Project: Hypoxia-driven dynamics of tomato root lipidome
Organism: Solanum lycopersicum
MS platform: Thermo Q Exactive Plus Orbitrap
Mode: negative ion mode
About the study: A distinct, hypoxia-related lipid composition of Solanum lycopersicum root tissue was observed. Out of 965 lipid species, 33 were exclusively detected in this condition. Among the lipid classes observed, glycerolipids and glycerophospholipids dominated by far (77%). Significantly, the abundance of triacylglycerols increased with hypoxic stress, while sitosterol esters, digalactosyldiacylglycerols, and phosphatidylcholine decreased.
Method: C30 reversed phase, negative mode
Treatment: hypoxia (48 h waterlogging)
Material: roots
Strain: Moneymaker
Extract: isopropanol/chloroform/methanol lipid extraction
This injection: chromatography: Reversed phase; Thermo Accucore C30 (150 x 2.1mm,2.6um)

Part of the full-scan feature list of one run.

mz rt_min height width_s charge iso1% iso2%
148.938 2.34 1.4e5 165 - - -
144.917 2.34 1.1e5 11 - - -
158.969 2.34 6.2e4 11 - - -
441.156 2.34 5.5e4 24 - - -
341.143 2.34 5.2e4 22 - - -
427.141 2.34 5.0e4 30 - - -
101.940 2.37 2.9e5 159 - - -
163.896 2.37 1.4e5 69 - - -
112.946 2.37 7.4e4 26 - - -
129.935 2.37 7.2e4 75 - - -
389.270 2.37 5.3e4 38 - - -
297.244 2.40 7.6e4 24 - - -
250.145 2.42 3.4e5 24 - - -
144.929 2.42 1.2e5 8 - - -
144.866 2.42 1.2e5 53 - - -
555.285 2.42 8.1e4 16 - - -
330.265 2.42 7.7e4 26 - - -
132.927 2.42 5.7e4 24 - - -
116.886 2.45 8.4e4 56 - - -
303.200 2.45 6.7e4 33 - - -
101.929 2.45 6.6e4 22 - - -
571.289 2.48 3.3e5 21 1 27 -
243.196 2.48 7.5e4 33 - - -
115.914 2.50 7.2e4 24 - - -
295.867 2.50 5.2e4 72 - - -
154.973 2.56 7.6e4 113 - - -
383.187 2.58 3.0e5 30 - - -
115.960 2.58 1.6e5 34 1 15 -
150.990 2.58 7.3e4 53 - - -
270.216 2.58 5.0e4 29 - - -
116.924 2.61 1.3e5 13 - - -
446.083 2.61 1.2e5 19 - - -
116.968 2.61 8.1e4 121 - - -
158.967 2.61 7.2e4 14 - - -
128.927 2.64 2.5e5 30 - - -
146.938 2.64 1.8e5 38 - - -
444.258 2.64 1.5e5 27 1 25 -
144.979 2.64 1.1e5 29 - - -
188.100 2.64 1.1e5 6 - - -
146.053 2.64 5.1e4 26 - - -
269.212 2.66 2.3e5 35 - - -
433.236 2.66 1.8e5 46 - - -
490.248 2.66 6.6e4 26 - - -
206.883 2.66 5.7e4 69 - - -
491.784 2.66 5.4e4 42 - - -
158.981 2.69 8.7e4 21 - - -
116.931 2.69 8.3e4 41 - - -
344.093 2.72 1.9e5 21 1 24 -
430.088 2.72 1.0e5 17 1 30 -
112.945 2.72 8.9e4 16 - - -
115.925 2.72 7.1e4 51 - - -
299.096 2.74 1.5e5 21 - - -
301.160 2.74 9.1e4 17 - - -
353.212 2.74 8.2e4 21 - - -
116.969 2.77 7.0e4 27 - - -
112.998 2.77 5.9e4 30 - - -
159.041 2.77 5.1e4 29 - - -
419.875 2.77 4.9e4 32 - - -
112.988 2.79 9.5e4 51 - - -
116.923 2.79 8.5e4 27 - - -
443.349 2.85 4.2e5 26 1 25 -
483.273 2.85 2.4e5 32 1 24 -
283.228 2.85 4.9e4 14 - - -
165.894 2.88 5.9e4 57 - - -
119.931 2.90 5.9e4 102 - - -
132.872 2.93 5.0e4 115 - - -
130.928 2.96 3.7e5 17 - - -
421.281 2.96 6.8e4 8 - - -
415.881 2.96 5.8e4 73 - - -
257.908 2.98 2.4e5 80 - - -
144.980 2.98 9.5e4 27 - - -
585.305 3.01 1.2e5 24 1 32 -
480.308 3.01 6.5e4 13 - - -
144.916 3.03 1.2e5 19 - - -
144.917 3.03 1.0e5 16 - - -
193.931 3.03 8.8e4 43 - - -
371.886 3.03 5.4e4 57 - - -
147.926 3.03 4.9e4 70 - - -
213.918 3.06 1.2e5 45 - - -
144.928 3.06 1.2e5 56 - - -
174.925 3.06 9.4e4 22 - - -
241.913 3.06 8.6e4 67 - - -
203.883 3.06 5.0e4 26 - - -
566.346 3.09 2.5e5 30 1 39 -
115.960 3.09 1.5e5 62 - - -
699.381 3.09 9.9e4 30 1 34 -
401.200 3.14 5.5e4 29 - - -
127.039 3.17 1.1e5 208 - - -
158.968 3.17 8.5e4 41 - - -
226.978 3.19 1.7e5 83 - - -
116.923 3.19 8.2e4 32 - - -
112.998 3.19 6.6e4 21 - - -
257.212 3.22 1.5e5 24 1 20 -
428.130 3.22 1.4e5 19 - - -
158.981 3.22 1.2e5 18 - - -
442.130 3.22 1.1e5 19 - - -
478.294 3.25 1.4e5 30 1 31 -
420.125 3.25 5.9e4 19 - - -
113.023 3.30 1.8e5 45 - - -
558.102 3.33 1.8e5 19 1 48 15
572.384 3.33 1.5e5 27 - - -
115.959 3.33 1.5e5 48 - - -
159.039 3.33 9.1e4 21 - - -
294.179 3.33 6.9e4 40 - - -
432.296 3.33 6.8e4 14 - - -
115.915 3.35 1.3e5 8 - - -
421.217 3.35 1.2e5 16 1 31 -
261.914 3.35 1.1e5 22 - - -
448.131 3.35 9.7e4 11 - - -
116.923 3.35 9.1e4 59 - - -
629.126 3.35 6.3e4 21 1 57 -
597.188 3.35 6.2e4 16 - - -
489.278 3.35 6.2e4 11 - - -
698.328 3.35 5.8e4 16 1 51 -
597.059 3.35 5.2e4 10 - - -
682.333 3.35 5.1e4 16 - - -
299.202 3.38 4.8e5 19 1 26 -
473.282 3.38 3.7e5 10 1 27 -
345.207 3.38 2.7e5 18 1 25 -
339.233 3.38 1.6e5 19 - - -
447.133 3.38 1.2e5 19 - - -
158.968 3.38 1.0e5 19 - - -
158.969 3.38 9.7e4 8 - - -
248.960 3.38 8.4e4 8 - - -
383.259 3.38 6.0e4 19 - - -
280.898 3.38 5.8e4 8 - - -
144.867 3.41 9.8e4 67 - - -
112.980 3.41 9.1e4 33 - - -
497.289 3.41 8.7e4 35 - - -
158.910 3.41 8.6e4 25 - - -
112.946 3.41 8.2e4 45 - - -
144.980 3.41 7.7e4 18 - - -
285.207 3.41 5.2e4 18 - - -
130.928 3.43 4.1e5 19 - - -
144.916 3.43 1.1e5 21 - - -
115.879 3.46 1.4e5 18 - - -
115.915 3.49 1.7e5 26 - - -
219.185 3.49 7.4e4 11 - - -
174.925 3.49 7.4e4 40 - - -
102.940 3.49 5.6e4 24 - - -
484.331 3.51 3.0e5 24 - - -
143.936 3.51 6.6e4 40 - - -
295.228 3.54 4.5e5 26 1 19 -
417.876 3.54 4.3e5 48 - - -
287.904 3.54 1.2e5 40 - - -
201.849 3.54 9.2e4 35 - - -
210.916 3.57 1.2e5 36 - - -
163.896 3.57 1.1e5 38 - - -
409.236 3.57 9.1e4 67 - - -
524.299 3.59 7.7e4 14 - - -
193.931 3.59 7.5e4 22 - - -
219.071 3.59 6.0e4 16 - - -
469.781 3.59 5.4e4 48 - - -
469.284 3.62 2.1e5 22 1 28 -
101.923 3.62 1.8e5 485 - - -
154.973 3.62 5.9e4 44 - - -
213.918 3.65 1.6e5 35 - - -
115.915 3.65 1.3e5 17 - - -
241.913 3.65 8.9e4 36 - - -
179.891 3.67 1.0e5 33 - - -
401.881 3.67 5.3e4 76 - - -
257.908 3.70 3.3e5 36 - - -
144.916 3.70 1.2e5 32 - - -
580.362 3.70 5.5e4 16 - - -
145.926 3.73 2.5e5 246 - - -
146.930 3.73 1.3e5 216 - - -
513.310 3.73 9.5e4 14 1 32 -
299.776 3.73 7.8e4 41 - - -
112.998 3.73 5.7e4 21 - - -
116.924 3.75 9.8e4 33 - - -
213.910 3.78 2.1e5 41 - - -
418.876 3.78 1.9e5 41 - - -
116.931 3.78 8.5e4 54 - - -
132.927 3.78 5.5e4 44 - - -
144.928 3.81 1.1e5 19 - - -
293.870 3.83 1.4e5 36 - - -
198.864 3.86 1.6e5 57 - - -
119.923 3.86 1.3e5 35 - - -
371.886 3.86 1.0e5 32 - - -
295.867 3.86 5.3e4 38 - - -
244.848 3.88 1.9e5 36 - - -
557.358 3.88 6.6e4 38 1 36 -
335.912 3.88 5.3e4 29 - - -
115.878 3.91 1.6e5 33 - - -
115.915 3.91 1.6e5 19 - - -
301.904 3.91 1.2e5 43 - - -
144.916 3.91 1.2e5 70 - - -
228.853 3.91 1.1e5 43 - - -
415.881 3.91 9.8e4 36 - - -
419.875 3.91 6.4e4 35 - - -
225.897 3.91 5.3e4 27 - - -
100.924 3.94 5.2e5 8 - - -
163.921 3.94 5.2e4 44 - - -
131.914 3.96 3.5e5 388 - - -
197.856 3.96 1.4e5 44 - - -
147.920 3.99 3.0e5 380 - - -
144.928 3.99 1.1e5 14 - - -
193.931 3.99 8.8e4 22 - - -
466.130 3.99 6.4e4 24 - - -
289.846 3.99 6.3e4 19 - - -
201.858 4.01 2.8e5 407 - - -
119.923 4.01 1.1e5 19 - - -
112.980 4.01 8.8e4 27 - - -
116.931 4.01 8.7e4 25 - - -
119.931 4.01 7.8e4 38 - - -
129.935 4.01 6.9e4 48 - - -
191.919 4.01 6.3e4 14 - - -
112.998 4.01 6.2e4 13 - - -
116.969 4.01 6.1e4 14 - - -
100.924 4.04 5.0e5 17 - - -
130.928 4.04 4.1e5 40 - - -
144.917 4.04 1.2e5 14 - - -
158.967 4.04 9.6e4 13 - - -
580.362 4.04 5.5e4 8 - - -
115.924 4.07 1.7e5 168 - - -
489.260 4.07 8.1e4 10 - - -
115.925 4.07 7.5e4 27 - - -
132.927 4.07 5.5e4 58 - - -
191.107 4.07 5.2e4 25 - - -
339.233 4.09 2.6e5 13 1 28 -
117.924 4.09 2.5e5 185 - - -
112.981 4.09 1.2e5 27 - - -
112.988 4.09 1.1e5 18 - - -
116.924 4.09 1.1e5 17 - - -
534.150 4.09 5.0e4 21 1 43 -
160.978 4.12 2.6e5 27 - - -
158.967 4.12 1.5e5 14 - - -
405.222 4.12 1.2e5 10 1 44 -
393.138 4.12 9.5e4 22 - - -
505.148 4.12 5.7e4 19 - - -
115.915 4.15 1.6e5 43 - - -
158.910 4.15 1.2e5 13 - - -
112.980 4.15 1.1e5 29 - - -
293.212 4.15 1.1e5 29 - - -
438.135 4.15 9.0e4 16 1 27 -
132.917 4.15 6.0e4 38 - - -
379.152 4.15 5.8e4 19 - - -
150.980 4.17 5.7e4 60 - - -
112.998 4.20 5.8e4 17 - - -
113.023 4.23 2.0e5 17 - - -
115.960 4.23 1.6e5 38 - - -
159.039 4.23 1.4e5 24 - - -
518.279 4.23 6.3e4 16 - - -
835.433 4.23 5.3e4 19 - - -
132.972 4.23 5.0e4 70 - - -
404.302 4.25 3.0e5 16 1 27 -
550.145 4.25 1.3e5 21 1 50 -
472.289 4.25 1.1e5 11 - - -
375.148 4.25 7.8e4 21 - - -
158.983 4.25 6.1e4 14 - - -
130.928 4.28 4.2e5 65 - - -
158.968 4.28 1.7e5 21 - - -
115.916 4.28 1.6e5 24 - - -
158.969 4.28 1.4e5 13 - - -
158.908 4.28 1.2e5 30 - - -
420.146 4.28 1.2e5 22 - - -
193.931 4.28 9.2e4 171 - - -
383.259 4.28 8.2e4 13 - - -
491.784 4.28 6.3e4 24 - - -
323.223 4.31 1.7e5 22 1 32 -
277.217 4.33 5.1e5 21 1 18 -
536.117 4.33 2.6e5 21 1 46 -
158.981 4.33 1.4e5 19 - - -
115.960 4.33 1.3e5 10 - - -
159.040 4.33 1.2e5 8 - - -
406.145 4.36 1.3e5 24 - - -
317.233 4.36 9.8e4 10 - - -
490.128 4.36 6.2e4 24 - - -
116.924 4.39 9.0e4 22 - - -
260.905 4.39 5.0e4 108 - - -
144.928 4.41 9.5e4 29 - - -
188.100 4.44 1.2e5 6 - - -
174.084 4.44 5.8e4 55 - - -
112.998 4.46 6.8e4 14 - - -
277.875 4.46 6.2e4 13 - - -
365.237 4.54 1.6e5 10 - - -
144.928 4.54 1.0e5 50 - - -
305.897 4.57 7.3e4 52 - - -
471.380 4.60 3.4e5 27 1 29 -
737.397 4.60 1.9e5 35 1 45 -
115.879 4.60 1.4e5 18 - - -
116.886 4.60 7.6e4 44 - - -
112.988 4.60 7.4e4 38 - - -
327.127 4.63 1.7e5 21 - - -
144.916 4.63 1.2e5 33 - - -
285.243 4.63 1.2e5 14 - - -
373.188 4.63 8.5e4 25 - - -
446.140 4.63 5.3e4 19 - - -
372.125 4.65 2.3e5 22 1 22 -
430.317 4.65 9.7e4 27 - - -
640.637 4.65 5.9e4 16 - - -
297.243 4.68 1.9e5 30 - - -
191.919 4.70 6.0e4 44 - - -
163.896 4.73 8.5e4 52 - - -
241.913 4.73 6.9e4 52 - - -
298.247 4.75 5.0e4 22 - - -
144.930 4.78 9.8e4 15 - - -
119.931 4.80 6.9e4 55 - - -
144.928 4.85 1.1e5 35 - - -
115.961 4.85 9.9e4 14 - - -
144.980 4.85 6.0e4 16 - - -
257.908 4.88 3.1e5 54 - - -
115.879 4.88 1.4e5 23 - - -
116.931 4.88 8.4e4 117 - - -
228.905 4.88 5.1e4 57 - - -
235.926 4.91 4.0e5 460 - - -
568.362 4.91 2.2e5 28 1 33 -
415.881 4.91 7.1e4 62 - - -
116.924 4.93 9.4e4 50 - - -
225.897 4.93 5.5e4 41 - - -
101.940 4.96 2.7e5 38 - - -
398.140 5.01 1.8e5 19 1 25 -
409.263 5.04 1.1e5 11 - - -
353.143 5.04 9.2e4 21 - - -
206.883 5.04 5.0e4 58 - - -
187.926 5.07 8.6e4 218 - - -
113.023 5.09 1.7e5 6 - - -
115.959 5.09 1.4e5 14 - - -
213.918 5.09 1.3e5 50 - - -
179.891 5.09 1.1e5 52 - - -
115.039 5.09 1.1e5 1544 - - -
144.978 5.09 9.8e4 14 - - -
116.968 5.09 7.8e4 53 - - -
247.119 5.09 5.2e4 37 - - -
480.310 5.12 3.1e5 14 1 35 -
371.886 5.12 8.7e4 49 1 25 -
285.244 5.15 1.8e5 16 - - -
144.916 5.15 1.1e5 24 - - -
116.969 5.17 6.8e4 27 - - -
112.998 5.20 5.7e4 14 - - -
115.915 5.23 1.4e5 63 - - -
386.140 5.25 1.9e5 22 1 34 -
490.786 5.25 7.7e4 82 - - -
100.924 5.28 5.0e5 14 - - -
453.289 5.33 7.2e4 10 - - -
112.997 5.33 5.6e4 14 - - -
779.407 5.36 2.7e5 8 1 37 -
422.162 5.36 2.0e5 21 - - -
340.236 5.36 1.3e5 24 - - -
893.384 5.36 1.1e5 6 - - -
498.970 5.36 9.1e4 25 - - -
158.983 5.36 9.0e4 25 - - -
307.904 5.36 7.1e4 27 - - -
482.957 5.36 6.4e4 10 - - -
353.212 5.36 6.0e4 25 - - -
500.967 5.36 5.8e4 22 - - -
426.161 5.38 1.8e5 21 - - -
112.980 5.38 1.2e5 14 - - -
496.973 5.38 8.8e4 22 - - -
112.989 5.38 6.2e4 16 - - -
484.954 5.41 6.1e4 27 - - -
492.143 5.41 6.0e4 21 - - -
398.132 5.41 5.5e4 16 - - -
341.142 5.44 1.7e5 22 - - -
248.960 5.44 1.7e5 21 - - -
159.038 5.44 1.6e5 11 - - -
148.938 5.44 1.2e5 110 - - -
342.207 5.44 7.9e4 19 - - -
644.180 5.44 5.0e4 19 - - -
187.133 5.46 5.2e4 21 - - -
437.206 5.46 5.0e4 22 1 43 -
112.980 5.49 1.2e5 40 - - -
375.275 5.49 8.6e4 25 - - -
265.144 5.49 8.3e4 14 - - -
428.187 5.49 6.4e4 19 - - -
136.890 5.52 4.6e5 43 - - -
130.928 5.52 3.9e5 19 - - -
256.906 5.52 3.2e5 179 - - -
349.242 5.52 2.0e5 10 1 21 -
158.911 5.52 1.7e5 14 - - -
383.259 5.52 1.4e5 22 - - -
112.946 5.52 1.1e5 48 - - -
202.857 5.52 8.8e4 67 - - -
429.195 5.52 8.3e4 8 - - -
183.102 5.52 5.2e4 37 - - -
377.164 5.54 2.4e5 17 1 22 -
115.924 5.54 1.6e5 91 - - -
135.894 5.54 1.5e5 45 - - -
260.899 5.54 1.5e5 303 - - -
408.161 5.54 1.3e5 22 - - -
414.127 5.54 1.1e5 9 - - -
144.959 5.54 1.0e5 29 - - -
115.940 5.54 8.3e4 94 - - -
576.092 5.54 7.6e4 8 - - -
408.335 5.54 7.0e4 8 - - -
592.265 5.54 6.9e4 21 - - -
643.179 5.54 6.9e4 19 - - -
416.124 5.54 6.8e4 14 - - -
294.950 5.54 6.7e4 14 - - -
559.472 5.54 6.5e4 8 - - -
530.933 5.54 5.7e4 19 - - -
280.898 5.54 5.6e4 27 - - -
462.254 5.54 5.5e4 6 - - -
538.133 5.57 4.8e5 21 1 50 14
658.391 5.57 2.4e5 8 1 33 -
395.153 5.57 2.1e5 11 - - -
159.040 5.57 1.8e5 16 1 12 -
427.163 5.57 1.1e5 14 - - -
112.988 5.57 9.6e4 130 - - -
532.931 5.57 8.0e4 9 - - -
